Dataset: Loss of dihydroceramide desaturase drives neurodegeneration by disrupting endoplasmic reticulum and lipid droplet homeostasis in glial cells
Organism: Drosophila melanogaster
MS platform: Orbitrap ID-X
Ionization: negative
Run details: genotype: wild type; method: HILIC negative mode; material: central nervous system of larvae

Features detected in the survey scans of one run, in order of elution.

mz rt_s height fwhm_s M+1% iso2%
171.139 841 1.9e3 35 - -
570.849 843 3.7e3 51 - -
116.025 843 3.1e3 10 - -
155.046 843 2.5e3 18 - -
81.046 843 2.3e3 25 - -
160.025 843 1.8e3 14 - -
214.933 843 1.7e3 57 - -
374.879 845 7.8e3 41 - -
157.123 845 4.3e3 18 - -
171.103 845 3.6e3 55 - -
171.067 845 3.4e3 31 - -
76.970 845 3.3e3 23 - -
234.932 845 2.2e3 21 - -
136.077 845 2.2e3 47 - -
122.025 845 2.1e3 18 - -
138.935 845 1.9e3 29 - -
135.056 845 1.8e3 25 - -
78.959 848 4.6e3 8 - -
111.056 848 3.6e3 16 - -
116.025 848 2.7e3 18 - -
158.950 848 2.6e3 51 - -
125.024 848 2.4e3 35 - -
127.015 848 2.4e3 21 - -
113.024 848 2.4e3 51 - -
154.026 848 2.3e3 31 - -
158.082 848 1.9e3 70 - -
94.993 850 2.5e4 19 - -
93.019 850 6.4e3 31 - -
97.040 850 6.4e3 39 - -
74.994 850 5.7e3 19 - -
136.040 850 3.3e3 21 - -
115.051 850 2.3e3 29 - -
148.061 850 2.2e3 18 - -
142.051 852 5.3e3 25 - -
91.021 852 4.9e3 12 - -
112.004 852 4.1e3 12 - -
94.030 852 3.2e3 8 - -
107.934 852 2.6e3 12 - -
107.050 852 2.6e3 18 - -
150.989 852 2.4e3 64 - -
